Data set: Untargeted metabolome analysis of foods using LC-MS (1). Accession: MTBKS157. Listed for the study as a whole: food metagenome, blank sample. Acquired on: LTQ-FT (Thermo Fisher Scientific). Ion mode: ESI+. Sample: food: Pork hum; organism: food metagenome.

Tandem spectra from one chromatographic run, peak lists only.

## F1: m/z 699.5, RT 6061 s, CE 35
strong (>30%): 311.6 346.8 349.3 447.3 477.5 613.0 627.6 628.8 629.7 646.7 663.3 664.3 681.4
medium (5-30%): 295.1

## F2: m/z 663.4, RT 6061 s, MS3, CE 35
strong (>30%): 551.4 607.4

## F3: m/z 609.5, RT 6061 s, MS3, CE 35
strong (>30%): 489.3 517.5 591.6
medium (5-30%): 337.3 383.4 391.5 401.2 429.3 431.4 469.0 479.7 499.4 509.6 535.4

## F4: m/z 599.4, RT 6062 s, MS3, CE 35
strong (>30%): 303.0 319.4 375.2 461.3 500.3 581.6

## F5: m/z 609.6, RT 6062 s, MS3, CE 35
strong (>30%): 499.6 517.8 553.5 567.2 573.6 591.7
medium (5-30%): 421.5 431.6 438.0 447.5 451.7 455.7 501.8 513.6

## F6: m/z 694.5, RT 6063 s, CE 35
strong (>30%): 609.6 627.5 663.4
medium (5-30%): 495.3 541.4 569.6 591.8 607.4 645.4
weak (<5%): 493.6 521.5 535.8 585.5

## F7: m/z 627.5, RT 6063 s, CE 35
strong (>30%): 609.7
medium (5-30%): 517.5 535.5 541.5 553.5 555.5 569.6 571.4 591.4 609.0

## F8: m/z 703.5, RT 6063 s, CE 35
strong (>30%): 351.4 407.4 409.5 577.5 685.6
medium (5-30%): 241.3 335.5 353.5 391.5 578.5 589.5 603.3 615.7 684.4

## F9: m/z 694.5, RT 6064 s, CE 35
strong (>30%): 610.6 628.5 664.4
medium (5-30%): 275.3 277.2 351.5 547.2 611.5 625.6 629.6 643.5 665.6 677.6 678.7

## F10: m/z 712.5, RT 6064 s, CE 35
strong (>30%): 627.5 645.6
medium (5-30%): 351.4 429.5 505.2 523.3 545.4 553.6 563.2 609.9 637.2 644.5 693.8 694.6

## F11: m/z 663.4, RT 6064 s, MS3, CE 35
strong (>30%): 551.3 607.4

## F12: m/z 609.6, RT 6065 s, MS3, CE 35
strong (>30%): 517.7 591.5
medium (5-30%): 281.3 313.8 355.2 361.3 401.4 419.4 423.5 479.7 499.6 535.6 553.5 573.4

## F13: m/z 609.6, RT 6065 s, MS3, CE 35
strong (>30%): 479.3 517.4 535.4 553.5 591.6
medium (5-30%): 269.0 379.3 405.6 415.7 419.3 499.6 551.3 565.7 573.4

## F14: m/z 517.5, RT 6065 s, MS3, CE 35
strong (>30%): 238.7 272.1 307.3 359.3 391.3 433.7 499.3
medium (5-30%): 375.3 437.2

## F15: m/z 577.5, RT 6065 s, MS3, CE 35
strong (>30%): 375.4 465.4 559.6 560.6

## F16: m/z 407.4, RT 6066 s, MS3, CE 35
strong (>30%): 351.5
medium (5-30%): 281.4 291.7 315.1 389.7

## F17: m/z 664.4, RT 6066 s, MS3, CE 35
strong (>30%): 552.3 608.3
medium (5-30%): 496.3

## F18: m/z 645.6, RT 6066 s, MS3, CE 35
strong (>30%): 198.9 308.4 441.9 627.8
medium (5-30%): 293.3 353.0 365.3

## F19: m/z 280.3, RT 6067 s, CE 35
strong (>30%): 245.3 263.2
weak (<5%): 249.1

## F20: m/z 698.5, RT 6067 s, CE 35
strong (>30%): 351.3 627.6 631.6 645.4 663.4 680.7
medium (5-30%): 241.3 334.4 352.9 369.5 386.2 424.3 515.7 649.6

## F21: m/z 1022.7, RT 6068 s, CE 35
strong (>30%): 685.4 909.6 1004.6
medium (5-30%): 356.1 441.3 546.2 554.3 564.4 582.2 667.5 681.1 794.5 863.5 891.4

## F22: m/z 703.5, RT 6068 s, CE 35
strong (>30%): 351.4 577.6 685.6 686.6
medium (5-30%): 389.4 391.3 392.3 407.4 409.4 575.5 590.5 591.6 667.5 684.3

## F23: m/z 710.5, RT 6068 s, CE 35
strong (>30%): 367.2 543.5 625.5 643.4 664.5
medium (5-30%): 275.4 277.1 351.1 378.1 380.8 435.5 529.4 629.5 660.6

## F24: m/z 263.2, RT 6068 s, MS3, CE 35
strong (>30%): 245.2
medium (5-30%): 163.1
weak (<5%): 147.1 175.2 189.0

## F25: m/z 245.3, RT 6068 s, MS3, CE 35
strong (>30%): 146.9 149.1 161.0 163.2 175.1 189.1 203.2
medium (5-30%): 119.1 121.0 133.1 135.1 151.0 177.2 217.3

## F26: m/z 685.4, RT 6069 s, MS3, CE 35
strong (>30%): 413.3 441.3 536.1 639.1 668.6
medium (5-30%): 200.9 342.1 396.7 459.5 509.4 554.5 568.5 649.3 667.6

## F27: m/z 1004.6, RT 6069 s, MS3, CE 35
strong (>30%): 667.4 681.5 775.9 873.5
medium (5-30%): 337.4 338.3 432.9 455.2 508.3 662.7 663.5 760.6 891.7 986.4

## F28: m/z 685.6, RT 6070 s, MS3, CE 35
strong (>30%): 351.5 555.7 586.5

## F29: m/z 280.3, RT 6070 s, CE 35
strong (>30%): 245.2 263.2

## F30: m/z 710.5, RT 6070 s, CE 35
strong (>30%): 275.4 543.5 625.5 643.5
medium (5-30%): 277.3 449.2 533.4 561.5 611.5 629.2 661.3 664.6 665.6 692.8

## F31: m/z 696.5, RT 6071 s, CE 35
strong (>30%): 276.3 613.5 627.4 631.4 644.4 645.3 645.9 663.0 663.6 680.4 681.5
medium (5-30%): 351.3 552.6 630.4

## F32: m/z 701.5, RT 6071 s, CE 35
strong (>30%): 333.3 335.4 391.4 587.6 589.5 590.6 683.4
medium (5-30%): 389.2 392.4 405.3 601.6 614.4 652.3 684.4

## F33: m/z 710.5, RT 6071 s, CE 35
strong (>30%): 627.5 645.5 663.7
medium (5-30%): 293.5 350.1 351.3 353.5 449.2 523.2 545.3 609.8 626.6 653.9 693.7

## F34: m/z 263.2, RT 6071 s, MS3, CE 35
strong (>30%): 245.2
weak (<5%): 147.1 165.0 175.1 189.2

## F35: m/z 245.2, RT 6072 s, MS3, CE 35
strong (>30%): 92.8 132.9 135.2 149.1 161.0 163.2 175.2 189.2 203.2
medium (5-30%): 105.2 119.0 121.0 122.9 147.1

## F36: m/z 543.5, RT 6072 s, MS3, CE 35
strong (>30%): 277.2 415.7 433.5 459.4 469.4 525.4
medium (5-30%): 219.4 265.3 313.4 405.4 413.6 429.3 441.3 451.5

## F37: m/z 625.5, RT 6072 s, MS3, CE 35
strong (>30%): 206.2 253.1
medium (5-30%): 271.4

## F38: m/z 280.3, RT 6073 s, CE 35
strong (>30%): 245.2 263.3

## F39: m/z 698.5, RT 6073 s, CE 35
strong (>30%): 277.1 460.5 507.4 515.6 517.8 559.6 572.7 583.0 612.9 645.3 680.2 681.0
medium (5-30%): 654.3 663.5

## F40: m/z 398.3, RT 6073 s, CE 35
strong (>30%): 245.2 263.3 280.3 321.3 322.4 356.5 380.4
medium (5-30%): 161.2 304.4 338.3 339.0
weak (<5%): 147.1

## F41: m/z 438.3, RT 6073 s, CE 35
strong (>30%): 284.4 420.3
medium (5-30%): 266.4

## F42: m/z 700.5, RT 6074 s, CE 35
strong (>30%): 333.3 389.3 391.3 681.7 683.5
medium (5-30%): 335.3 559.4 573.5 576.2 583.5 589.6 647.5 668.5 682.5

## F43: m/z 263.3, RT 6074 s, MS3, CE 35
strong (>30%): 245.2
medium (5-30%): 161.1
weak (<5%): 149.0 151.0 163.1

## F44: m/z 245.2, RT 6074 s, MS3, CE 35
strong (>30%): 133.1 135.1 147.1 149.1 161.2 175.1 189.2 203.3 217.2
medium (5-30%): 81.0 105.1 109.0 121.0 163.1

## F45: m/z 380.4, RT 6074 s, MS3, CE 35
strong (>30%): 321.2 322.3 338.3
medium (5-30%): 177.3 245.2 254.1 263.3 279.1 280.3 304.0 362.7

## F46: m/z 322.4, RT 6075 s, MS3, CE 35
strong (>30%): 262.5 263.2 280.4 304.7
medium (5-30%): 141.1 147.1 183.9 194.3 203.1 206.3 245.3 281.6 302.4
weak (<5%): 175.1

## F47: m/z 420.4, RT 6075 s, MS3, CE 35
strong (>30%): 266.3

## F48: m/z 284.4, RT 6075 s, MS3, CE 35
strong (>30%): 226.0 240.4 266.3

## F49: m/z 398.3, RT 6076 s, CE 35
strong (>30%): 245.3 263.3 321.3 322.3 356.5 380.4
medium (5-30%): 179.0 254.1 280.3 338.4
weak (<5%): 149.0

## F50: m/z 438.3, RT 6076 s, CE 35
strong (>30%): 420.3
medium (5-30%): 284.3
weak (<5%): 266.4 421.2

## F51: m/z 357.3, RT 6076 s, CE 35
strong (>30%): 339.3
medium (5-30%): 245.2 263.2 281.4

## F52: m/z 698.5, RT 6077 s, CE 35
strong (>30%): 333.4 335.4 389.4 391.4 573.6 587.6 601.6 665.0 682.8 683.5
medium (5-30%): 405.4 575.5 615.5 681.7

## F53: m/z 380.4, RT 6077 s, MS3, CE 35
strong (>30%): 322.3 338.4
medium (5-30%): 135.0 179.1 213.1 245.2 263.3 280.4 320.6 321.4

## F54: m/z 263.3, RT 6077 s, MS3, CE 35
strong (>30%): 245.3
medium (5-30%): 91.2 97.0 113.1 115.2 122.9 133.1 135.1 137.0 174.9 179.2 193.0 205.2 206.1

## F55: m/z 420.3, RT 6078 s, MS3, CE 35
strong (>30%): 266.3

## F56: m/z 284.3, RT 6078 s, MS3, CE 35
strong (>30%): 266.4
medium (5-30%): 97.8 221.7

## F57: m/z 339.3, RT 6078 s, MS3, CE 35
strong (>30%): 147.2 263.4 281.3 321.1
medium (5-30%): 89.6 123.2 149.1 152.2 167.2 179.3 203.3 207.6 245.3 265.5

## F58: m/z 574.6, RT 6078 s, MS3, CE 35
strong (>30%): 320.2 321.3 322.3 394.5 407.6 476.8 533.6 558.5
medium (5-30%): 262.2 511.3 535.4 559.4

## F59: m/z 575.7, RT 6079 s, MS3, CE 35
strong (>30%): 451.1 464.5 559.0 559.8
medium (5-30%): 276.3 312.5 313.6 322.4 323.2 351.4 365.6 547.4 556.7

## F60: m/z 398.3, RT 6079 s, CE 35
strong (>30%): 245.2 263.3 280.4 321.3 322.3 356.4 380.4
medium (5-30%): 262.6 338.4 339.6 340.5
weak (<5%): 304.4

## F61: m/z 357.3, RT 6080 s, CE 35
strong (>30%): 339.3
medium (5-30%): 263.2
weak (<5%): 281.1

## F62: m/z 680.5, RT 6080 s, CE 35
strong (>30%): 644.7 653.6 662.8
medium (5-30%): 296.1 347.1 353.2 368.2 439.6 480.4 496.3 580.0 592.8 620.8 634.2

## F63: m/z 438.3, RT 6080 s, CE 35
strong (>30%): 420.3
medium (5-30%): 266.4 284.3
weak (<5%): 395.2

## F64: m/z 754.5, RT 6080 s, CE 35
strong (>30%): 275.2 349.3 459.5 529.4 582.8 591.8 602.0 613.7 625.3 641.3 705.3 718.9 736.6 739.1

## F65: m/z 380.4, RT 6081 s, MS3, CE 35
strong (>30%): 321.4 322.4 338.4
medium (5-30%): 263.3 280.3 320.2 362.2
weak (<5%): 127.1 363.2

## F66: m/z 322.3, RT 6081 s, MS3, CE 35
strong (>30%): 263.3 280.3 304.4
medium (5-30%): 97.9 110.9 147.0 149.0 184.1 194.0 245.2
weak (<5%): 121.1 142.1

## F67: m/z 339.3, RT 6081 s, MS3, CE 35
strong (>30%): 245.3 263.3 281.2
medium (5-30%): 142.6 161.0 165.1 179.0 189.0 197.0 203.3 207.4 213.3 217.3 265.3

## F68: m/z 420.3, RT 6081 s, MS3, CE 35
strong (>30%): 266.4

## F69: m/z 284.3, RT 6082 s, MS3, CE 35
strong (>30%): 266.4
medium (5-30%): 112.1

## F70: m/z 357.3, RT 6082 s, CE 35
strong (>30%): 339.3

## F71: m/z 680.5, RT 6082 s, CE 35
strong (>30%): 273.0 545.4 662.4 663.2
medium (5-30%): 285.3 328.6 339.3 377.1 505.5 529.5 592.4 613.4 620.8 659.3

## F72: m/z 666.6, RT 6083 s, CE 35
strong (>30%): 327.2 481.3 501.3 571.6 608.5 610.4 613.2 617.5 631.2 648.6
medium (5-30%): 412.0 464.7 638.8 649.6

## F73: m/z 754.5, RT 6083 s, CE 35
strong (>30%): 351.3 361.3 372.3 402.2 489.2 582.0 597.3 601.3 619.5 687.8 706.0 719.3 736.3 737.2

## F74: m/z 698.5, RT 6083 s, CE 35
strong (>30%): 349.5 535.4 575.5 587.5 589.4 682.6 683.7
medium (5-30%): 286.6 288.3 313.2 373.4 389.3 473.5 647.4

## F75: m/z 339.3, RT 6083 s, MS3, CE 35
strong (>30%): 147.1 245.2 263.3 281.1 320.9
medium (5-30%): 123.3 163.1 165.0 167.0 175.3 203.4 235.2 253.3 299.1

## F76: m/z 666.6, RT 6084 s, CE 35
strong (>30%): 305.9 309.4 327.3 368.2 383.4 522.1 553.6 558.1 575.4 638.7 648.6 649.6
medium (5-30%): 353.2 608.2

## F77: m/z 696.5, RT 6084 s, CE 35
strong (>30%): 367.0 515.4 547.4 611.5 629.6 643.5 664.5 665.7
medium (5-30%): 349.3 551.7 607.3 610.7 625.5 650.3

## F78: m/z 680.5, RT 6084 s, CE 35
strong (>30%): 317.5 353.1 371.8 529.6 597.2 645.4 649.4 662.2 663.2
medium (5-30%): 368.1 440.4 561.4 644.5 680.7

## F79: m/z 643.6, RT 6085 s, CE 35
strong (>30%): 625.5
medium (5-30%): 245.4 327.1 397.5 419.2 463.5 527.3 533.7 563.6 569.5 607.3 608.0 629.5
weak (<5%): 267.6

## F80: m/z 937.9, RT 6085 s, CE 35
strong (>30%): 417.2 431.0 919.7
medium (5-30%): 433.1 458.4 583.6 626.5 669.3 679.6 685.7 703.8 733.3 902.0 920.6

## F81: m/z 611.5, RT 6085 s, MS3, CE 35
strong (>30%): 273.0 336.5 399.1 421.6 443.5 449.8 491.1 519.5 593.6
medium (5-30%): 213.2 230.5 277.3 403.2 499.3

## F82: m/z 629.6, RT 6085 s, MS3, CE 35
strong (>30%): 341.2 611.9
medium (5-30%): 436.9 537.8 539.4

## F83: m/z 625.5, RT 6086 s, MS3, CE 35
strong (>30%): 533.4 607.8
medium (5-30%): 272.0 427.7 532.0 569.4 571.4 583.8

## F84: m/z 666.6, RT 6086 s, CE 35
strong (>30%): 648.5
medium (5-30%): 308.2 311.4 336.1 367.3 385.5 458.6 498.1 510.4 603.5 608.4 624.3 631.5 649.6

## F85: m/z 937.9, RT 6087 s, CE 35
strong (>30%): 417.1 431.2 449.1 685.5
medium (5-30%): 317.1 331.1 387.2 415.1 433.4 458.0 501.3 575.7 863.9 919.3

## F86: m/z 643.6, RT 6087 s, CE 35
strong (>30%): 625.6
medium (5-30%): 245.2 263.2 283.2 284.6 291.4 321.5 339.1 453.5 463.4 527.4 529.2 607.5 626.7

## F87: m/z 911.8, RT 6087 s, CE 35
strong (>30%): 679.7 691.7
medium (5-30%): 373.2 388.8 625.6 847.7 893.4
weak (<5%): 371.4 439.4 692.6 865.9

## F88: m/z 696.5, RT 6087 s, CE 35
strong (>30%): 611.5 629.5 643.5 661.6 663.9 664.6 665.5 677.4 678.9
medium (5-30%): 275.3 369.3 610.8 625.4 628.6

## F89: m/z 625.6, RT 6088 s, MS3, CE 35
strong (>30%): 333.8 463.1 607.3
medium (5-30%): 289.5 295.5 343.4 349.2 369.5 413.2 442.5 477.4 511.7 533.3 589.4

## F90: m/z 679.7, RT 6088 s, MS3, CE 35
strong (>30%): 203.2 427.4 429.5 494.8
medium (5-30%): 509.6

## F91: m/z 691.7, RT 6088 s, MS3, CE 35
strong (>30%): 371.3 439.6
medium (5-30%): 292.4 308.5 347.1 357.2 373.1 384.2 388.5 390.2 411.1 437.7
